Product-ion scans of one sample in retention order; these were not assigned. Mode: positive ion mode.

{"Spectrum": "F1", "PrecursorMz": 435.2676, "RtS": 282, "m_z": [107.0856,121.0298,137.0948,151.1136,156.0732,174.9812,179.1427,189.0896,201.1787,211.1340,251.0876,298.1634,301.2024,304.1888,319.1868,325.1590,333.2053,338.2832,339.1546,370.2547,381.3016,393.1707,410.1668,411.1932,421.2383,433.1863,433.2592,435.2714], "relInt": [0.086,0.107,0.115,0.115,0.089,0.149,0.107,0.067,0.078,0.099,0.062,0.106,0.071,0.078,0.080,0.078,0.093,0.120,0.106,0.089,0.138,0.086,0.102,0.088,0.075,0.076,0.218,1.000]}

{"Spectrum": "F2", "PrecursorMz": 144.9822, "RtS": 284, "m_z": [121.9649,122.0073,122.0211,122.1145,144.9838], "relInt": [0.448,0.071,0.119,0.052,1.000]}

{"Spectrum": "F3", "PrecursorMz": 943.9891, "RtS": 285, "m_z": [133.1080,175.0358,177.1250,192.1045,193.0360,201.1269,211.1552,230.1660,231.1773,235.1356,239.0982,251.1694,252.1456,262.8815,278.0719,295.1910,297.1799,314.1288,384.1231,424.2035,455.2224,507.2826,546.2760,549.2381,633.2529,850.5070,940.4002,943.9845], "relInt": [0.124,0.142,0.138,0.102,0.093,0.124,0.161,0.106,0.157,0.089,0.098,0.094,0.126,0.104,0.112,0.102,0.100,0.110,0.087,0.104,0.093,0.094,0.110,0.091,0.154,0.110,0.102,1.000]}

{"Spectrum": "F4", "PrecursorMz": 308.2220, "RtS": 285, "m_z": [90.0522,199.1391,273.2281,289.1558,290.1945,291.1957,306.2374,308.2251], "relInt": [0.039,0.093,0.065,0.089,0.057,0.043,0.054,1.000]}

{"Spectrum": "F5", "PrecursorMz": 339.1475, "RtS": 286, "m_z": [95.0849,111.1180,112.1271,115.1107,163.0367,171.0953,171.1362,177.1639,180.0735,180.9801,195.2174,198.9909,208.1169,221.1571,227.1760,273.1556,278.1823,279.1952,297.1194,302.2221,320.0702,322.2120,337.0997,337.2003], "relInt": [0.139,0.214,0.136,0.067,0.073,0.083,0.105,0.067,0.064,0.158,0.078,1.000,0.061,0.085,0.077,0.069,0.145,0.072,0.075,0.094,0.083,0.091,0.252,0.041]}

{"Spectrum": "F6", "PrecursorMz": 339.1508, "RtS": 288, "m_z": [99.0112,101.0190,112.1234,113.1287,125.1357,181.0835,193.1260,198.9829,209.0986,223.1157,245.2216,298.0327,339.1557], "relInt": [0.125,0.053,0.133,0.137,0.117,0.098,0.065,0.104,0.070,0.063,0.106,0.112,1.000]}

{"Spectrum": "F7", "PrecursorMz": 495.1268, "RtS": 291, "m_z": [122.1095,135.0756,161.1326,182.0775,184.1053,194.1181,195.1062,232.0272,233.2179,245.1566,272.1312,278.1770,295.1119,301.2484,347.1179,348.1165,371.2408,411.2353,425.0840,425.2971,434.3618,459.2773,460.3203,476.2400,493.2512,493.3131,493.3279,495.1280], "relInt": [0.076,0.070,0.067,0.066,0.078,0.088,0.088,0.078,0.073,0.073,0.059,0.088,0.064,0.068,0.068,0.100,0.058,0.060,0.101,0.066,0.058,0.061,0.058,0.060,0.091,0.079,0.095,1.000]}

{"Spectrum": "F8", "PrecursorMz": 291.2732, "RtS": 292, "m_z": [118.0835,122.0811,145.0242,171.1362,172.1346,224.2528,225.1251,225.2364,228.2372,229.0019,235.2099,236.2301,238.2214,242.2465,243.2515,248.1513,254.2455,255.2500,272.2599,273.1808,273.2573,275.1939,288.1532,289.1577,289.2901], "relInt": [0.062,0.040,0.101,0.400,0.087,0.059,0.039,0.071,0.091,0.085,0.080,0.077,0.083,1.000,0.149,0.030,0.269,0.055,0.131,0.058,0.104,0.131,0.056,0.066,0.053]}

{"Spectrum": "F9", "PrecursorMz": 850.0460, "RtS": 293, "m_z": [97.0663,173.9935,190.0626,191.0653,223.0997,227.9302,239.1803,281.2228,311.2032,320.9154,344.0746,359.9492,393.9840,395.2138,412.9544,441.9872,461.3012,524.9454,543.9596,563.9621,655.9625,675.9774,695.9517,796.9198,808.0013,809.0047,810.0220,850.0566], "relInt": [0.078,0.076,0.080,0.064,0.064,0.081,0.083,0.067,0.070,0.078,0.083,0.117,0.065,0.086,0.069,0.073,0.063,0.069,0.063,0.121,0.097,0.090,0.069,0.102,1.000,0.325,0.096,0.413]}

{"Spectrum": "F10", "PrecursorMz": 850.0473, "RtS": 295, "m_z": [227.9254,232.9210,233.9824,236.9565,247.9316,283.1661,297.1137,320.9186,359.9378,388.9954,431.9471,451.9525,471.9626,480.0322,521.2302,523.9541,543.9630,552.0225,563.9701,635.9864,655.9726,656.9770,675.9818,676.9797,808.0016,808.9945,810.0143,850.0493], "relInt": [0.017,0.015,0.017,0.039,0.015,0.016,0.036,0.021,0.036,0.015,0.029,0.028,0.023,0.017,0.016,0.043,0.038,0.016,0.048,0.019,0.033,0.016,0.086,0.028,1.000,0.123,0.024,0.248]}

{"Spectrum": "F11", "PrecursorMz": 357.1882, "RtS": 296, "m_z": [110.1067,114.0590,115.0877,130.0639,159.0768,161.1294,173.0781,180.1894,183.1636,201.1485,220.0948,231.0808,254.2459,255.2543,256.2568,299.1796,341.1871,341.2425,355.1723,355.2504,355.2914,357.1867], "relInt": [0.048,0.038,0.026,0.039,0.035,0.022,0.023,0.031,0.023,0.027,0.011,0.011,1.000,0.115,0.055,0.037,0.031,0.097,0.027,0.028,0.022,0.610]}

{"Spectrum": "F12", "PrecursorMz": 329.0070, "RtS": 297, "m_z": [98.9823,101.0689,102.0710,107.0876,109.0950,129.0626,130.0482,147.0748,149.0594,174.9910,176.9901,183.1678,200.1983,224.1320,250.1947,251.0060,252.9982,265.2149,291.1918,294.2056,311.2364,312.2160,327.2421,329.0058], "relInt": [1.000,0.188,0.035,0.112,0.057,0.136,0.954,0.515,0.153,0.512,0.251,0.158,0.144,0.125,0.153,0.283,0.444,0.134,0.155,0.125,0.101,0.210,0.207,0.174]}

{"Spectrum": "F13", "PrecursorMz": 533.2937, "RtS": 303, "m_z": [95.0513,149.0230,154.9963,158.1061,172.1436,210.0788,239.2342,241.1943,254.0430,255.2252,286.1943,290.0543,293.1812,295.1555,307.1663,319.1787,321.1429,349.2418,375.2263,380.9863,386.2060,392.1946,419.2634,437.3140,475.2870,476.3069,531.3274,533.2928], "relInt": [0.068,0.061,0.075,0.048,0.059,0.058,0.065,0.074,0.074,0.058,0.050,0.068,0.056,0.049,0.060,0.052,0.095,0.073,0.055,0.052,0.057,0.049,0.050,0.054,0.321,0.055,0.097,1.000]}

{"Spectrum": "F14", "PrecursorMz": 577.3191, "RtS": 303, "m_z": [99.0449,123.0695,141.0934,151.0553,181.1150,199.1679,227.1620,237.1091,237.2211,251.1835,264.9124,275.2034,321.0310,362.1827,375.2095,376.2255,403.2061,433.2054,447.2467,451.2093,462.2611,503.3459,513.1996,516.2986,519.2579,519.3140,575.3237,577.3197], "relInt": [0.026,0.023,0.035,0.027,0.021,0.030,0.022,0.030,0.031,0.021,0.038,0.023,0.023,0.024,0.022,0.023,0.022,0.037,0.033,0.023,0.022,0.025,0.028,0.022,0.023,0.119,0.048,1.000]}

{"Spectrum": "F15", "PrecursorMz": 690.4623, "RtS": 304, "m_z": [151.0941,163.0371,171.1393,177.1173,199.1068,215.1542,217.1100,219.1329,235.1704,243.1474,272.2475,295.2234,333.1585,339.1668,341.0147,349.2255,362.2247,377.2282,400.1732,407.2575,529.3281,542.3179,577.1505,594.0898,633.4000,687.4262,688.4263,690.4698], "relInt": [0.153,0.171,1.000,0.213,0.180,0.171,0.165,0.324,0.165,0.174,0.168,0.189,0.162,0.219,0.156,0.144,0.150,0.234,0.174,0.141,0.168,0.234,0.156,0.219,0.144,0.273,0.282,0.985]}

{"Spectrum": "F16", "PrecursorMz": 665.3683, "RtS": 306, "m_z": [143.1026,173.1132,177.0920,183.9646,185.1400,188.1543,203.0994,216.1391,221.1161,242.1564,278.0830,328.1980,335.2234,337.2737,347.1161,353.1483,354.1546,355.1440,366.1283,442.2737,575.0861,583.3259,607.3591,630.4420,663.2886,663.3170,663.3676,665.3641], "relInt": [0.122,0.098,0.101,0.063,0.088,0.087,0.067,0.067,0.082,0.067,0.060,0.122,0.105,0.118,0.064,0.116,0.110,0.073,0.144,0.109,0.072,0.075,0.136,0.075,0.060,0.069,0.075,1.000]}

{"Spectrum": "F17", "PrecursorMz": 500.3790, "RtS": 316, "m_z": [87.0413,124.0785,127.1183,132.1040,133.0898,157.1559,165.0942,174.1373,178.1133,195.1286,201.1895,207.1031,263.1965,267.1174,301.2216,302.2068,321.1726,327.2281,351.1451,351.2012,357.2031,359.2522,371.2394,455.2796,483.0783,483.3471,484.3626,498.3355], "relInt": [0.411,0.301,0.497,0.466,0.325,0.282,0.239,0.258,0.258,0.565,0.356,0.380,0.393,0.368,0.417,0.319,0.356,0.301,0.337,0.233,0.227,0.209,0.215,0.221,0.215,1.000,0.215,0.276]}

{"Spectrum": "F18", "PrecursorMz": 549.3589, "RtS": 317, "m_z": [97.1029,99.0821,101.0592,118.0861,135.0779,161.0978,171.1201,180.0737,200.1476,208.1035,253.1389,271.2586,273.1882,317.1667,333.1773,352.2886,411.1693,416.2230,435.2859,487.3441,493.2475,501.2118,517.3517,531.3091,546.3480,547.2952,547.3473,549.3580], "relInt": [0.077,0.073,0.104,0.110,0.074,0.084,0.074,0.068,0.066,0.078,0.064,0.103,0.086,0.086,0.067,0.054,0.067,0.077,0.077,0.066,0.066,0.059,0.100,0.073,0.086,0.128,0.110,1.000]}

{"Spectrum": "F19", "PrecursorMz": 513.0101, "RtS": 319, "m_z": [98.9835,109.0054,161.0882,175.1331,184.1794,188.9755,206.9826,207.9879,224.9957,242.0817,249.1454,249.1915,256.9655,282.1139,282.9901,284.9915,325.1836,358.9966,360.0041,360.9963,391.2067,435.0054,436.0165,437.0051,438.0086,439.0058,511.0139,513.0073], "relInt": [0.016,0.052,0.015,0.017,0.019,0.025,1.000,0.028,0.017,0.018,0.016,0.015,0.015,0.018,0.398,0.087,0.020,0.261,0.022,0.146,0.018,0.353,0.023,0.247,0.047,0.078,0.125,0.316]}

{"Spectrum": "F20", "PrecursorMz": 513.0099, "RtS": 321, "m_z": [98.9844,109.0051,178.9487,188.9717,206.9819,207.9876,282.9918,283.9918,284.9875,358.9999,359.9953,360.9967,363.0022,435.0048,436.0058,437.0026,438.0006,439.0024,440.0141,511.0125,513.0113], "relInt": [0.062,0.027,0.010,0.018,1.000,0.023,0.335,0.033,0.089,0.208,0.016,0.159,0.021,0.275,0.049,0.243,0.028,0.064,0.012,0.205,0.249]}

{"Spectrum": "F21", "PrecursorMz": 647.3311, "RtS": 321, "m_z": [163.1101,173.1347,175.1521,176.1039,187.1065,193.0924,221.1208,225.0065,225.9938,226.0138,229.2160,235.1471,242.9826,259.1140,264.1717,268.1639,268.2642,305.2157,306.2176,307.1003,357.0761,357.1038,363.1800,385.1624,401.1131,467.3461,507.1891,645.4232], "relInt": [0.348,0.429,0.253,0.318,0.253,0.768,0.571,1.000,0.425,0.301,0.283,0.623,0.262,0.266,0.232,0.279,0.249,0.704,0.580,0.266,0.249,0.391,0.236,0.271,0.245,0.356,0.266,0.266]}

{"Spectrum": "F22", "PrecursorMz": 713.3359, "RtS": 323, "m_z": [90.0690,123.0786,185.1232,190.1096,206.9826,221.1470,229.1469,243.1193,255.1282,311.0899,348.1890,369.2664,385.1578,403.2200,420.1178,423.2303,515.3516,517.3679,533.3644,534.3707,588.3625,615.3672,616.3763,617.3623,633.3741,634.3799,695.4147,713.3382], "relInt": [0.069,0.065,0.055,0.068,0.073,0.105,0.066,0.077,0.073,0.066,0.055,0.072,0.061,0.056,0.059,0.066,0.083,0.061,0.993,0.212,0.076,0.965,0.327,0.079,0.235,0.109,0.069,1.000]}

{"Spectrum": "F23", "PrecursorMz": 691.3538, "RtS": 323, "m_z": [104.0714,131.0840,141.1600,143.0375,213.1104,223.1413,225.0106,247.1333,266.1810,273.2409,274.2444,283.2280,284.2212,289.1797,313.0537,357.0865,366.2596,367.1860,378.2416,401.1142,446.1473,467.3603,469.3654,551.1941,614.3303,621.4304,673.4305,691.3640], "relInt": [0.286,0.286,0.305,0.595,0.382,0.239,0.591,0.297,0.259,0.347,0.212,0.579,0.378,0.355,0.595,0.769,0.262,1.000,0.243,0.317,0.255,0.255,0.212,0.483,0.262,0.216,0.232,0.792]}

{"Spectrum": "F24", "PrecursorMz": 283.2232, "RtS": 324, "m_z": [154.0269,213.1792,225.2153,240.2320,249.1816,281.1825,283.2226], "relInt": [0.037,0.131,0.175,0.108,0.081,0.087,1.000]}

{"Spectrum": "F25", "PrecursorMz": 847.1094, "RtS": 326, "m_z": [149.0651,210.9521,224.9950,228.9644,267.0129,272.9832,274.9747,286.9589,304.9738,317.9376,319.9250,348.9748,380.9779,381.9866,382.9726,456.9837,457.9912,458.9839,460.9822,532.9955,533.9987,534.9922,535.9863,536.9860,666.4412,675.9907,808.0021,808.9992], "relInt": [0.022,0.040,0.023,0.048,0.022,0.043,0.027,0.071,0.072,0.020,0.020,0.021,0.089,0.022,0.042,0.158,0.026,0.092,0.023,0.968,0.175,1.000,0.112,0.190,0.020,0.060,0.594,0.059]}

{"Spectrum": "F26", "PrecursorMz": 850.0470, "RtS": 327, "m_z": [83.0509,210.9527,211.0985,228.9616,271.9322,274.9777,286.9650,288.9499,337.1062,380.9882,382.9764,431.9451,456.9917,458.9947,460.9814,532.9940,534.0037,534.9951,535.9964,536.9891,537.9885,538.9904,543.9607,563.9692,675.9880,808.0021,809.0006,850.0541], "relInt": [0.032,0.057,0.031,0.060,0.030,0.038,0.041,0.068,0.066,0.071,0.076,0.033,0.089,0.071,0.059,0.471,0.111,0.897,0.127,0.246,0.105,0.089,0.058,0.077,0.099,1.000,0.218,0.364]}

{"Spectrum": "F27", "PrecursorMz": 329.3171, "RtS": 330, "m_z": [191.1084,191.1419,194.2020,251.1979,267.1342,268.2635,269.2675,269.8282,270.2713,271.7783,311.2085,312.2347,327.2520,329.3193], "relInt": [0.101,0.086,0.114,0.145,0.082,0.788,0.585,0.028,0.024,0.039,0.054,0.112,0.078,1.000]}

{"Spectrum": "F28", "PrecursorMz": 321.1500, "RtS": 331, "m_z": [107.0835,116.0131,173.0935,189.0908,189.1268,189.1527,245.1663,248.1366,254.1443,257.1513,259.2373,275.1956,277.2258,278.1833,279.1858,301.2221,305.2444,305.2717,319.2275,321.1475], "relInt": [0.157,0.297,0.126,0.173,0.134,0.132,0.102,0.081,0.081,0.077,0.130,0.077,0.026,0.075,0.114,0.055,0.108,0.098,0.255,1.000]}

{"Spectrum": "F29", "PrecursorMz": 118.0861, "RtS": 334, "m_z": [113.9397,118.0848], "relInt": [0.104,1.000]}

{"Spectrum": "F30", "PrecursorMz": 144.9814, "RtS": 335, "m_z": [85.0370,99.0411,103.9493,120.0181,121.9679,144.9831], "relInt": [0.158,0.194,0.138,0.144,1.000,0.741]}

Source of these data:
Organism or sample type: Homo sapiens
Instrument: maXis
Preparation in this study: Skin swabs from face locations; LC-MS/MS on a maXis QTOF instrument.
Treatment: Colgate facial cleanser
Time: day 14, 0 hours after use
Material: facial skin swab
Data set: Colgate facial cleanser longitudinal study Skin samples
